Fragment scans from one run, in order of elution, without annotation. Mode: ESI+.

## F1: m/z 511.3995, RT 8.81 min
> 50 %:
511.3976
10–50 %:
250.2540; 494.4515
≤ 10 %:
111.0809; 193.1171; 207.1055; 211.1337; 212.1314; 221.0558; 225.1487; 225.2279; 238.2552; 251.2514; 254.1615; 258.2733; 282.2894; 283.1745; 285.2477; 353.2667; 425.0172; 430.3152; 450.4460; 453.3650; 476.9616; 490.4483; 495.4704; 508.3297; 509.4322

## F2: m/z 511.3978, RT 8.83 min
> 50 %:
511.3991
10–50 %:
101.0962; 185.1889; 509.4163
≤ 10 %:
108.8521; 119.0873; 143.0667; 167.1801; 178.1695; 226.8042; 234.0309; 238.2532; 239.1472; 250.2522; 267.1245; 295.1562; 351.1813; 355.2631; 381.2998; 395.3629; 397.2239; 435.0052; 458.0153; 469.3321; 476.4499; 494.4593; 507.8208; 508.3371

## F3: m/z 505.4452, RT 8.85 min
> 50 %:
117.0924; 197.2222; 255.2656; 313.3076; 314.3145; 505.4506
10–50 %:
85.0986; 97.0986; 99.0774; 99.1148; 101.0966; 111.1127; 113.1308; 115.0795; 125.1352; 127.1449; 141.1650; 155.1778; 214.2283; 234.1802; 239.1597; 251.1806; 256.2696; 263.2595; 371.3510; 374.1607; 503.3378; 503.3775

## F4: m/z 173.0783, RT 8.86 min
> 50 %:
173.0785
10–50 %:
172.1529; 173.1330
≤ 10 %:
172.1783

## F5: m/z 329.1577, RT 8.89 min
> 50 %:
329.1610
10–50 %:
123.0435; 177.0912; 239.2415; 253.0028; 253.1459; 255.1244; 268.2579; 293.2054; 327.2220; 327.2511; 327.3819
≤ 10 %:
111.0416; 327.3405

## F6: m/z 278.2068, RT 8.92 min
> 50 %:
278.2084
10–50 %:
130.0696; 151.0570; 165.0557; 173.1329; 177.0797; 205.0822; 220.1729; 233.1375; 259.2003
≤ 10 %:
168.1198

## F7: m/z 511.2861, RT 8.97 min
> 50 %:
142.9390
10–50 %:
115.0740; 131.0740; 206.9874; 209.0718; 236.1424; 250.2581; 279.2226; 283.1883; 303.2626; 324.8197; 333.3123; 411.2520; 411.2965; 455.2721; 459.2407; 491.4665; 492.4852; 493.3846; 508.3355; 508.4103; 509.3940
≤ 10 %:
280.2596; 488.1343; 489.3130; 511.2925

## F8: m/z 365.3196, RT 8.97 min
> 50 %:
365.3181
10–50 %:
121.1039; 123.1166; 124.1186; 128.1092; 173.1304; 177.1501; 219.0956; 225.1642; 236.0845; 239.2006; 243.1748; 247.2335; 257.2353; 297.1648; 320.2897; 347.3384; 349.3428
≤ 10 %:
191.0657; 345.2322

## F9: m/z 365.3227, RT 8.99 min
> 50 %:
365.3226
10–50 %:
95.0882; 133.0861; 145.1036; 156.0952; 172.1197; 181.0957; 184.1241; 195.1214; 197.1345; 207.2144; 211.1434; 239.1801; 245.2331; 247.1230; 251.1834; 265.1318; 265.1785; 271.2456; 287.2026; 297.2613; 305.1655; 305.2690; 310.1958; 339.9638; 349.1626
≤ 10 %:
201.1580

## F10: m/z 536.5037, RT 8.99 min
> 50 %:
253.0414; 280.2607; 282.2790; 283.2806
10–50 %:
87.0434; 93.0684; 99.0787; 198.9052; 233.1716; 241.1781; 253.2678; 261.1816; 262.2502; 279.1866; 281.2046; 281.2651; 298.2863; 299.2733; 306.2876; 365.1625; 367.3389; 381.7606; 393.4099; 419.2296; 422.2298; 477.2844; 518.4998; 534.3201

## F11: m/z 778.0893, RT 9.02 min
> 50 %:
693.9963
10–50 %:
117.0890; 131.0748; 217.1767; 225.9300; 227.2090; 243.9391; 249.1526; 297.9655; 317.9369; 357.9457; 482.3256; 513.9706; 694.9824; 736.0490; 776.5413; 778.0866
≤ 10 %:
81.0351; 118.0919; 157.1236; 233.1786; 245.9427; 283.2588; 327.9867; 429.9432; 449.9433; 469.9562; 517.3735

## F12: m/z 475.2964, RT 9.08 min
> 50 %:
251.0452; 307.1039; 363.1749; 364.1704; 419.2309; 475.3010
10–50 %:
96.0533; 171.0115; 172.1043; 175.0949; 226.2180; 231.1360; 252.0582; 269.0619; 308.1028; 310.1073; 331.2142; 336.2865; 368.2492; 419.9368; 420.2313; 472.3267; 473.1211; 473.2939; 473.4636
≤ 10 %:
135.1141; 421.0001; 421.2644

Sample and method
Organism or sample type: Homo sapiens
MS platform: maXis
Preparation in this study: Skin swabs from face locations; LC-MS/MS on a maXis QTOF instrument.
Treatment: Colgate facial cleanser
Time: day 14, 84 hours after use
Material: facial skin swab
Dataset: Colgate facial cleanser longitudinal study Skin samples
